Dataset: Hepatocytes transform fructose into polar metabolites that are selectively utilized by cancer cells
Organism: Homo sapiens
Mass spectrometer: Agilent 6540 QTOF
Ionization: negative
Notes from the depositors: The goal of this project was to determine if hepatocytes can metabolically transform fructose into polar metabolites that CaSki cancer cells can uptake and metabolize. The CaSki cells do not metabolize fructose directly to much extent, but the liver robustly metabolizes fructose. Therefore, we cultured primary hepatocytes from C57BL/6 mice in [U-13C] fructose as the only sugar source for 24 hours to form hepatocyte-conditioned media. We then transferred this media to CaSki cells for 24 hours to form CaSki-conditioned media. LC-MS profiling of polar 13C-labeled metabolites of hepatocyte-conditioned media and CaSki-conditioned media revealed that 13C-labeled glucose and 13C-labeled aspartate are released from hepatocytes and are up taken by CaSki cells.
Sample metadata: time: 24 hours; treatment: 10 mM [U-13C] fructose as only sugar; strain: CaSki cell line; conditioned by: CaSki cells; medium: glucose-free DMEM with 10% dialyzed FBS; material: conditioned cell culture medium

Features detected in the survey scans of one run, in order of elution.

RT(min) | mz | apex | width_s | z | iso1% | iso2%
9.54 | 257.941 | 7.6e2 | 21 | - | - | -
9.56 | 205.071 | 7.2e2 | 10 | - | - | -
9.56 | 234.924 | 6.1e2 | 15 | - | - | -
9.56 | 134.866 | 6.1e2 | 26 | - | - | -
9.57 | 138.991 | 1.5e3 | 28 | - | - | -
9.57 | 296.038 | 1.1e3 | 7 | - | - | -
9.57 | 182.995 | 1.1e3 | 14 | - | - | -
9.57 | 107.936 | 6.6e2 | 25 | - | - | -
9.59 | 444.976 | 1.6e3 | 68 | - | - | -
9.59 | 379.109 | 7.4e2 | 5 | - | - | -
9.59 | 212.918 | 6.1e2 | 8 | - | - | -
9.61 | 490.970 | 1.3e3 | 88 | - | - | -
9.61 | 280.996 | 9.5e2 | 5 | - | - | -
9.61 | 373.095 | 7.3e2 | 11 | - | - | -
9.61 | 115.003 | 6.4e2 | 18 | - | - | -
9.61 | 117.054 | 5.6e2 | 10 | - | - | -
9.62 | 189.040 | 1.3e3 | 5 | - | - | -
9.62 | 148.035 | 9.2e2 | 18 | - | - | -
9.62 | 244.064 | 9.2e2 | 15 | - | - | -
9.62 | 286.016 | 6.6e2 | 7 | - | - | -
9.64 | 177.046 | 1.9e3 | 14 | - | - | -
9.64 | 57.034 | 6.2e2 | 23 | - | - | -
9.64 | 128.040 | 5.6e2 | 4 | - | - | -
9.66 | 230.994 | 1.6e3 | 6 | - | - | -
9.66 | 365.985 | 1.0e3 | 22 | - | - | -
9.66 | 130.025 | 9.9e2 | 11 | - | - | -
9.66 | 370.083 | 8.6e2 | 12 | - | - | -
9.66 | 101.064 | 6.7e2 | 10 | - | - | -
9.67 | 253.008 | 1.4e3 | 11 | - | - | -
9.67 | 291.024 | 1.2e3 | 8 | - | - | -
9.69 | 107.046 | 1.8e3 | 12 | - | - | -
9.69 | 105.039 | 1.2e3 | 13 | - | - | -
9.69 | 256.028 | 8.3e2 | 15 | - | - | -
9.69 | 106.042 | 6.1e2 | 15 | - | - | -
9.69 | 372.907 | 6.1e2 | 18 | - | - | -
9.69 | 322.984 | 5.6e2 | 18 | - | - | -
9.71 | 224.027 | 1.6e3 | 7 | - | - | -
9.71 | 105.041 | 1.4e3 | 6 | - | - | -
9.71 | 275.013 | 1.3e3 | 12 | - | - | -
9.71 | 280.015 | 1.2e3 | 11 | - | - | -
9.71 | 283.023 | 1.1e3 | 12 | - | - | -
9.71 | 322.990 | 6.1e2 | 22 | - | - | -
9.71 | 215.016 | 5.9e2 | 8 | - | - | -
9.72 | 272.003 | 1.5e3 | 18 | - | - | -
9.72 | 70.058 | 8.1e2 | 11 | - | - | -
9.72 | 174.900 | 6.5e2 | 9 | - | - | -
9.72 | 176.962 | 5.4e2 | 12 | - | - | -
9.74 | 68.050 | 7.7e2 | 21 | - | - | -
9.74 | 286.018 | 6.1e2 | 4 | - | - | -
9.77 | 206.038 | 5.6e2 | 7 | - | - | -
9.79 | 288.982 | 1.6e3 | 8 | - | - | -
9.79 | 196.943 | 1.1e3 | 10 | - | - | -
9.79 | 379.099 | 9.5e2 | 9 | - | - | -
9.79 | 118.998 | 6.4e2 | 13 | - | - | -
9.79 | 367.995 | 6.1e2 | 10 | - | - | -
9.79 | 130.997 | 5.8e2 | 14 | - | - | -
9.81 | 761.195 | 1.6e3 | 8 | 1 | 47 | -
9.81 | 105.937 | 1.0e3 | 79 | - | - | -
9.82 | 87.009 | 1.3e3 | 11 | - | - | -
9.82 | 203.056 | 7.1e2 | 16 | - | - | -
9.82 | 257.942 | 6.2e2 | 9 | - | - | -
9.84 | 90.019 | 1.2e3 | 10 | - | - | -
9.84 | 150.999 | 1.2e3 | 22 | - | - | -
9.84 | 128.037 | 8.4e2 | 15 | - | - | -
9.84 | 120.995 | 8.1e2 | 7 | - | - | -
9.84 | 220.989 | 6.5e2 | 11 | - | - | -
9.86 | 161.046 | 1.7e3 | 21 | - | - | -
9.86 | 176.035 | 1.1e3 | 5 | - | - | -
9.86 | 438.972 | 1.1e3 | 5 | - | - | -
9.86 | 325.187 | 7.1e2 | 30 | - | - | -
9.86 | 237.128 | 5.4e2 | 21 | - | - | -
9.87 | 189.041 | 1.5e3 | 17 | - | - | -
9.87 | 338.909 | 9.4e2 | 51 | - | - | -
9.87 | 210.984 | 8.6e2 | 23 | - | - | -
9.89 | 214.052 | 1.5e3 | 10 | - | - | -
9.89 | 235.956 | 1.5e3 | 11 | - | - | -
9.89 | 178.844 | 9.1e2 | 15 | - | - | -
9.89 | 95.062 | 8.2e2 | 29 | - | - | -
9.89 | 236.936 | 6.8e2 | 5 | - | - | -
9.89 | 171.064 | 6.0e2 | 11 | - | - | -
9.91 | 176.846 | 9.6e2 | 9 | - | - | -
9.91 | 205.074 | 8.1e2 | 8 | - | - | -
9.91 | 158.953 | 6.6e2 | 7 | - | - | -
9.91 | 218.993 | 6.6e2 | 10 | - | - | -
9.92 | 199.972 | 1.8e3 | 9 | - | - | -
9.92 | 208.033 | 1.4e3 | 8 | - | - | -
9.92 | 196.940 | 1.3e3 | 19 | - | - | -
9.92 | 165.031 | 1.2e3 | 29 | - | - | -
9.92 | 134.868 | 5.8e2 | 26 | - | - | -
9.92 | 212.836 | 5.4e2 | 11 | - | - | -
9.94 | 240.996 | 9.3e2 | 16 | - | - | -
9.94 | 105.009 | 6.6e2 | 9 | - | - | -
9.94 | 372.981 | 5.4e2 | 11 | - | - | -
9.96 | 280.988 | 1.1e3 | 37 | - | - | -
9.96 | 199.059 | 8.9e2 | 17 | - | - | -
9.96 | 111.004 | 6.5e2 | 39 | - | - | -
9.96 | 390.984 | 5.9e2 | 11 | - | - | -
9.96 | 132.868 | 5.4e2 | 8 | - | - | -
9.97 | 120.997 | 8.5e2 | 7 | - | - | -
9.97 | 120.032 | 6.7e2 | 8 | - | - | -
9.97 | 311.170 | 5.4e2 | 13 | - | - | -
9.99 | 59.014 | 1.6e3 | 15 | - | - | -
9.99 | 234.928 | 9.1e2 | 15 | - | - | -
9.99 | 222.987 | 8.5e2 | 21 | - | - | -
9.99 | 494.977 | 8.2e2 | 31 | - | - | -
9.99 | 121.029 | 6.4e2 | 23 | - | - | -
10.01 | 112.987 | 9.7e2 | 154 | - | - | -
10.01 | 73.027 | 8.9e2 | 11 | - | - | -
10.01 | 272.980 | 5.9e2 | 11 | - | - | -
10.02 | 350.923 | 1.7e3 | 32 | - | - | -
10.02 | 349.187 | 1.3e3 | 7 | - | - | -
10.02 | 372.974 | 6.4e2 | 11 | - | - | -
10.02 | 284.270 | 5.6e2 | 48 | - | - | -
10.04 | 131.084 | 1.7e3 | 10 | - | - | -
10.04 | 161.008 | 7.9e2 | 11 | - | - | -
10.04 | 982.014 | 6.7e2 | 7 | - | - | -
10.04 | 257.945 | 6.5e2 | 17 | - | - | -
10.06 | 140.988 | 1.2e3 | 7 | - | - | -
10.09 | 253.037 | 1.6e3 | 11 | - | - | -
10.09 | 256.241 | 7.2e2 | 21 | - | - | -
10.11 | 182.996 | 8.2e2 | 7 | - | - | -
10.11 | 107.935 | 6.4e2 | 8 | - | - | -
10.12 | 490.968 | 1.4e3 | 47 | - | - | -
10.12 | 253.034 | 1.3e3 | 6 | - | - | -
10.12 | 320.984 | 8.1e2 | 23 | - | - | -
10.14 | 229.001 | 7.6e2 | 18 | - | - | -
10.14 | 272.982 | 6.8e2 | 4 | - | - | -
10.14 | 322.984 | 6.7e2 | 6 | - | - | -
10.14 | 320.927 | 5.7e2 | 8 | - | - | -
10.16 | 105.039 | 1.2e3 | 11 | - | - | -
10.16 | 160.953 | 9.6e2 | 6 | - | - | -
10.16 | 58.035 | 8.9e2 | 8 | - | - | -
10.16 | 106.003 | 7.2e2 | 13 | - | - | -
10.16 | 246.990 | 6.4e2 | 9 | - | - | -
10.16 | 315.028 | 5.6e2 | 5 | - | - | -
10.17 | 332.996 | 1.3e3 | 11 | - | - | -
10.17 | 318.982 | 1.2e3 | 21 | - | - | -
10.17 | 57.034 | 1.1e3 | 13 | - | - | -
10.17 | 343.982 | 8.1e2 | 9 | - | - | -
10.17 | 313.019 | 7.2e2 | 6 | - | - | -
10.17 | 544.974 | 6.6e2 | 37 | - | - | -
10.17 | 144.033 | 6.5e2 | 11 | - | - | -
10.17 | 340.909 | 6.0e2 | 7 | - | - | -
10.17 | 336.002 | 6.0e2 | 5 | - | - | -
10.19 | 333.001 | 1.3e3 | 10 | - | - | -
10.19 | 192.029 | 1.3e3 | 7 | - | - | -
10.19 | 166.996 | 1.2e3 | 13 | - | - | -
10.19 | 342.965 | 8.3e2 | 12 | - | - | -
10.19 | 229.006 | 8.1e2 | 7 | - | - | -
10.19 | 129.022 | 7.4e2 | 9 | - | - | -
10.19 | 335.002 | 7.4e2 | 8 | - | - | -
10.19 | 410.975 | 7.3e2 | 9 | - | - | -
10.19 | 222.988 | 7.2e2 | 10 | - | - | -
10.19 | 220.991 | 5.9e2 | 4 | - | - | -
10.21 | 226.999 | 1.9e3 | 19 | - | - | -
10.21 | 196.941 | 1.2e3 | 13 | - | - | -
10.21 | 414.985 | 6.5e2 | 11 | - | - | -
10.22 | 214.837 | 6.2e2 | 28 | - | - | -
10.24 | 338.912 | 8.1e2 | 12 | - | - | -
10.27 | 111.003 | 7.5e2 | 19 | - | - | -
10.29 | 175.959 | 6.8e2 | 7 | - | - | -
10.31 | 104.003 | 8.8e2 | 10 | - | - | -
10.32 | 160.028 | 8.2e2 | 7 | - | - | -
10.32 | 372.974 | 7.5e2 | 12 | - | - | -
10.32 | 262.962 | 7.1e2 | 7 | - | - | -
10.34 | 242.996 | 1.9e3 | 9 | - | - | -
10.36 | 160.950 | 1.4e3 | 18 | - | - | -
10.36 | 114.938 | 7.6e2 | 75 | - | - | -
10.37 | 282.043 | 1.0e3 | 9 | - | - | -
10.37 | 392.887 | 7.2e2 | 18 | - | - | -
10.39 | 180.991 | 7.3e2 | 10 | - | - | -
10.41 | 78.961 | 1.7e3 | 13 | - | - | -
10.41 | 330.912 | 1.3e3 | 10 | - | - | -
10.41 | 314.896 | 9.3e2 | 11 | - | - | -
10.41 | 322.988 | 8.3e2 | 15 | - | - | -
10.41 | 982.006 | 8.1e2 | 57 | - | - | -
10.41 | 117.957 | 7.7e2 | 80 | - | - | -
10.41 | 158.952 | 7.5e2 | 29 | - | - | -
10.41 | 470.882 | 7.5e2 | 11 | - | - | -
10.41 | 112.043 | 6.5e2 | 28 | - | - | -
10.42 | 158.995 | 1.2e3 | 9 | - | - | -
10.42 | 186.968 | 1.1e3 | 13 | - | - | -
10.42 | 178.953 | 1.0e3 | 12 | - | - | -
10.42 | 176.007 | 1.0e3 | 6 | - | - | -
10.42 | 128.037 | 9.8e2 | 59 | - | - | -
10.42 | 234.040 | 7.1e2 | 8 | - | - | -
10.44 | 252.936 | 1.7e3 | 9 | - | - | -
10.44 | 170.996 | 1.7e3 | 11 | - | - | -
10.44 | 149.025 | 1.4e3 | 8 | - | - | -
10.44 | 172.027 | 5.9e2 | 9 | - | - | -
10.46 | 193.029 | 1.5e3 | 12 | - | - | -
10.46 | 140.984 | 1.2e3 | 26 | - | - | -
10.46 | 340.988 | 6.2e2 | 20 | - | - | -
10.47 | 193.032 | 1.6e3 | 69 | - | - | -
10.47 | 262.958 | 8.5e2 | 8 | - | - | -
10.49 | 115.049 | 8.0e2 | 7 | - | - | -
10.49 | 222.993 | 7.8e2 | 25 | - | - | -
10.51 | 176.992 | 1.1e3 | 5 | - | - | -
10.51 | 185.080 | 5.4e2 | 27 | - | - | -
10.52 | 160.951 | 1.3e3 | 55 | - | - | -
10.52 | 150.998 | 1.3e3 | 68 | - | - | -
10.52 | 123.990 | 6.7e2 | 26 | - | - | -
10.52 | 175.965 | 6.3e2 | 16 | - | - | -
10.52 | 71.014 | 5.4e2 | 16 | - | - | -
10.54 | 170.994 | 1.5e3 | 24 | - | - | -
10.54 | 210.983 | 9.9e2 | 10 | - | - | -
10.54 | 106.004 | 7.4e2 | 54 | - | - | -
10.54 | 87.011 | 6.9e2 | 8 | - | - | -
10.54 | 178.949 | 6.5e2 | 8 | - | - | -
10.56 | 526.886 | 7.2e2 | 4 | - | - | -
10.56 | 261.045 | 6.8e2 | 6 | - | - | -
10.56 | 161.950 | 5.9e2 | 23 | - | - | -
10.57 | 172.990 | 7.1e2 | 10 | - | - | -
10.57 | 277.036 | 5.7e2 | 7 | - | - | -
10.57 | 98.029 | 5.7e2 | 14 | - | - | -
10.57 | 422.971 | 5.4e2 | 7 | - | - | -
10.59 | 235.995 | 9.0e2 | 14 | - | - | -
10.59 | 180.993 | 8.9e2 | 7 | - | - | -
10.59 | 239.997 | 8.8e2 | 17 | - | - | -
10.59 | 203.061 | 7.2e2 | 8 | - | - | -
10.59 | 116.007 | 6.8e2 | 10 | - | - | -
10.59 | 256.939 | 6.5e2 | 5 | - | - | -
10.61 | 105.938 | 1.4e3 | 225 | - | - | -
10.61 | 320.070 | 7.8e2 | 7 | - | - | -
10.62 | 314.969 | 1.6e3 | 12 | - | - | -
10.62 | 140.985 | 1.3e3 | 45 | - | - | -
10.62 | 210.978 | 7.9e2 | 6 | - | - | -
10.62 | 338.910 | 6.3e2 | 9 | - | - | -
10.64 | 358.908 | 5.9e2 | 29 | - | - | -
10.66 | 316.971 | 1.0e3 | 11 | - | - | -
10.67 | 176.960 | 7.7e2 | 8 | - | - | -
10.67 | 239.991 | 6.0e2 | 9 | - | - | -
10.69 | 372.905 | 1.3e3 | 24 | - | - | -
10.69 | 161.011 | 1.3e3 | 66 | - | - | -
10.71 | 240.999 | 9.2e2 | 21 | - | - | -
10.71 | 232.993 | 6.7e2 | 10 | - | - | -
10.71 | 351.310 | 5.9e2 | 16 | - | - | -
10.74 | 322.987 | 6.6e2 | 12 | - | - | -
10.74 | 392.887 | 6.0e2 | 10 | - | - | -
10.74 | 470.881 | 5.6e2 | 16 | - | - | -
10.76 | 372.974 | 9.3e2 | 21 | - | - | -
10.76 | 294.915 | 5.4e2 | 16 | - | - | -
10.77 | 328.912 | 1.4e3 | 7 | - | - | -
10.77 | 280.989 | 1.2e3 | 45 | - | - | -
10.77 | 683.275 | 9.7e2 | 43 | - | - | -
10.77 | 104.003 | 9.6e2 | 15 | - | - | -
10.77 | 203.049 | 9.3e2 | 4 | - | - | -
10.79 | 111.004 | 7.2e2 | 13 | - | - | -
10.81 | 178.945 | 8.5e2 | 11 | - | - | -
10.81 | 257.941 | 8.1e2 | 57 | - | - | -
10.82 | 444.978 | 1.5e3 | 90 | - | - | -
10.82 | 526.886 | 1.4e3 | 9 | - | - | -
10.82 | 105.968 | 1.0e3 | 82 | - | - | -
10.82 | 156.947 | 8.9e2 | 25 | - | - | -
10.82 | 166.989 | 7.6e2 | 10 | - | - | -
10.84 | 314.895 | 7.0e2 | 5 | - | - | -
10.84 | 325.186 | 6.0e2 | 38 | - | - | -
10.84 | 422.981 | 5.5e2 | 7 | - | - | -
10.86 | 290.991 | 8.4e2 | 27 | - | - | -
10.89 | 205.036 | 9.1e2 | 8 | - | - | -
10.89 | 494.973 | 7.8e2 | 22 | - | - | -
10.89 | 154.969 | 7.2e2 | 4 | - | - | -
10.89 | 312.906 | 6.4e2 | 19 | - | - | -
10.91 | 170.996 | 1.4e3 | 16 | - | - | -
10.91 | 207.018 | 1.2e3 | 28 | - | - | -
10.91 | 194.936 | 1.1e3 | 9 | - | - | -
10.91 | 256.943 | 1.0e3 | 16 | - | - | -
10.91 | 683.278 | 9.5e2 | 9 | - | - | -
10.91 | 190.025 | 7.8e2 | 5 | - | - | -
10.91 | 166.985 | 7.3e2 | 6 | - | - | -
10.91 | 295.995 | 6.3e2 | 7 | - | - | -
10.92 | 129.019 | 6.6e2 | 5 | - | - | -
10.94 | 198.993 | 9.4e2 | 9 | - | - | -
10.96 | 221.063 | 1.8e3 | 9 | - | - | -
10.96 | 330.914 | 1.8e3 | 22 | - | - | -
10.96 | 488.966 | 9.6e2 | 67 | - | - | -
10.96 | 165.028 | 8.2e2 | 13 | - | - | -
10.96 | 87.010 | 6.3e2 | 17 | - | - | -
10.97 | 338.909 | 8.4e2 | 35 | - | - | -
10.99 | 230.990 | 1.6e3 | 16 | - | - | -
10.99 | 176.960 | 1.2e3 | 17 | - | - | -
10.99 | 177.040 | 1.0e3 | 15 | - | - | -
10.99 | 453.079 | 5.9e2 | 7 | - | - | -
10.99 | 130.997 | 5.5e2 | 36 | - | - | -
11.01 | 111.007 | 9.2e2 | 10 | - | - | -
11.01 | 257.938 | 6.9e2 | 8 | - | - | -
11.01 | 222.989 | 6.9e2 | 39 | - | - | -
11.02 | 289.977 | 5.7e2 | 8 | - | - | -
11.04 | 177.008 | 1.8e3 | 10 | - | - | -
11.04 | 330.910 | 1.5e3 | 33 | - | - | -
11.04 | 683.267 | 9.7e2 | 8 | - | - | -
11.04 | 194.870 | 7.1e2 | 11 | - | - | -
11.04 | 470.881 | 6.5e2 | 24 | - | - | -
11.04 | 270.981 | 6.0e2 | 7 | - | - | -
11.04 | 544.978 | 5.9e2 | 11 | - | - | -
11.04 | 128.036 | 5.5e2 | 5 | - | - | -
11.06 | 287.958 | 8.1e2 | 7 | - | - | -
11.06 | 176.022 | 6.5e2 | 11 | - | - | -
11.07 | 372.976 | 1.0e3 | 4 | - | - | -
11.07 | 322.980 | 6.1e2 | 10 | - | - | -
11.09 | 290.993 | 9.2e2 | 6 | - | - | -
11.09 | 426.072 | 9.2e2 | 11 | - | - | -
11.09 | 129.019 | 7.4e2 | 8 | - | - | -
11.11 | 439.100 | 1.8e3 | 11 | 1 | 38 | -
11.11 | 104.000 | 8.6e2 | 36 | - | - | -
11.11 | 340.995 | 6.7e2 | 15 | - | - | -
11.11 | 229.001 | 5.9e2 | 10 | - | - | -
11.12 | 392.881 | 1.3e3 | 24 | - | - | -
11.12 | 746.820 | 8.9e2 | 47 | - | - | -
11.12 | 158.993 | 8.1e2 | 8 | - | - | -
11.12 | 256.940 | 7.8e2 | 24 | - | - | -
11.12 | 441.106 | 7.4e2 | 5 | - | - | -
11.12 | 128.039 | 5.8e2 | 18 | - | - | -
11.16 | 348.875 | 1.6e3 | 64 | - | - | -
11.16 | 372.969 | 8.9e2 | 8 | - | - | -
11.16 | 564.845 | 6.4e2 | 14 | - | - | -
11.16 | 390.989 | 5.7e2 | 9 | - | - | -
11.17 | 170.997 | 1.8e3 | 29 | - | - | -
11.17 | 175.962 | 1.4e3 | 41 | - | - | -
11.17 | 210.980 | 1.3e3 | 25 | - | - | -
11.17 | 351.924 | 6.5e2 | 22 | - | - | -
11.17 | 314.894 | 6.1e2 | 15 | - | - | -
11.19 | 388.973 | 1.5e3 | 60 | - | - | -
11.19 | 266.991 | 5.9e2 | 8 | - | - | -
11.19 | 257.943 | 5.6e2 | 18 | - | - | -
11.19 | 900.805 | 5.6e2 | 16 | - | - | -
11.21 | 570.851 | 8.5e2 | 18 | - | - | -
11.21 | 982.013 | 7.0e2 | 17 | - | - | -
11.22 | 270.936 | 8.8e2 | 10 | - | - | -
11.22 | 58.030 | 7.6e2 | 125 | - | - | -
11.22 | 95.061 | 6.7e2 | 10 | - | - | -
11.22 | 394.886 | 6.6e2 | 51 | - | - | -
11.22 | 340.990 | 6.1e2 | 26 | - | - | -
11.22 | 209.029 | 5.8e2 | 6 | - | - | -
11.24 | 982.002 | 7.9e2 | 41 | - | - | -
11.24 | 107.937 | 7.5e2 | 48 | - | - | -
11.26 | 198.995 | 1.0e3 | 15 | - | - | -
11.26 | 59.012 | 7.2e2 | 9 | - | - | -
11.26 | 239.986 | 6.5e2 | 10 | - | - | -
11.27 | 283.266 | 1.5e3 | 13 | - | - | -
11.27 | 351.314 | 7.1e2 | 17 | - | - | -
11.27 | 200.955 | 6.8e2 | 7 | - | - | -
11.27 | 114.937 | 6.2e2 | 25 | - | - | -
11.29 | 240.997 | 9.9e2 | 21 | - | - | -
11.29 | 368.059 | 9.3e2 | 11 | - | - | -
11.29 | 799.002 | 5.9e2 | 9 | - | - | -
11.29 | 190.014 | 5.7e2 | 9 | - | - | -
11.31 | 182.995 | 8.5e2 | 21 | - | - | -
11.31 | 178.946 | 8.1e2 | 44 | - | - | -
11.31 | 282.990 | 8.1e2 | 34 | - | - | -
11.31 | 166.988 | 7.3e2 | 11 | - | - | -
11.32 | 328.912 | 1.4e3 | 7 | - | - | -
11.32 | 368.064 | 1.3e3 | 8 | - | - | -
11.32 | 330.914 | 1.0e3 | 7 | - | - | -
11.32 | 173.003 | 9.1e2 | 25 | - | - | -
11.32 | 494.979 | 6.1e2 | 22 | - | - | -
11.34 | 274.916 | 1.5e3 | 8 | - | - | -
11.34 | 438.969 | 1.5e3 | 97 | - | - | -
11.34 | 429.095 | 9.0e2 | 7 | - | - | -
11.34 | 185.083 | 6.9e2 | 24 | - | - | -
11.34 | 440.987 | 6.2e2 | 16 | - | - | -
11.34 | 229.007 | 6.2e2 | 11 | - | - | -
11.34 | 106.002 | 5.8e2 | 7 | - | - | -
11.36 | 777.012 | 6.2e2 | 11 | - | - | -
11.37 | 388.973 | 1.7e3 | 42 | - | - | -
11.41 | 617.102 | 1.1e3 | 11 | - | - | -
11.41 | 193.028 | 1.1e3 | 25 | - | - | -
11.41 | 115.004 | 7.0e2 | 21 | - | - | -
11.41 | 461.901 | 6.0e2 | 21 | - | - | -
11.41 | 123.990 | 5.7e2 | 29 | - | - | -
11.42 | 149.011 | 1.6e3 | 56 | - | - | -
11.42 | 140.985 | 1.3e3 | 23 | - | - | -
11.42 | 128.035 | 5.9e2 | 7 | - | - | -
11.42 | 351.930 | 5.8e2 | 5 | - | - | -
11.44 | 215.049 | 5.9e2 | 9 | - | - | -
11.44 | 726.805 | 5.5e2 | 7 | - | - | -
11.46 | 154.972 | 1.3e3 | 5 | - | - | -
11.46 | 282.988 | 7.8e2 | 7 | - | - | -
11.46 | 266.976 | 5.9e2 | 8 | - | - | -
11.47 | 176.961 | 1.7e3 | 28 | - | - | -
11.47 | 200.954 | 9.2e2 | 8 | - | - | -
11.47 | 240.994 | 8.3e2 | 12 | - | - | -
11.47 | 178.943 | 6.7e2 | 12 | - | - | -
11.47 | 293.995 | 5.8e2 | 9 | - | - | -
11.49 | 230.988 | 1.5e3 | 9 | - | - | -
11.49 | 490.970 | 1.3e3 | 77 | - | - | -
11.49 | 438.975 | 1.1e3 | 10 | - | - | -
11.49 | 173.008 | 1.1e3 | 7 | - | - | -
11.49 | 922.780 | 6.5e2 | 12 | - | - | -
11.49 | 570.852 | 6.3e2 | 24 | - | - | -
11.49 | 222.989 | 5.9e2 | 5 | - | - | -
11.52 | 287.958 | 8.8e2 | 7 | - | - | -
11.52 | 107.936 | 7.0e2 | 15 | - | - | -
11.52 | 87.009 | 6.4e2 | 7 | - | - | -
11.52 | 142.018 | 6.3e2 | 23 | - | - | -
11.52 | 229.001 | 6.1e2 | 20 | - | - | -
11.52 | 748.794 | 5.6e2 | 6 | - | - | -
11.54 | 392.880 | 1.5e3 | 23 | - | - | -
11.54 | 683.275 | 1.1e3 | 41 | - | - | -
11.54 | 111.008 | 1.0e3 | 34 | - | - | -
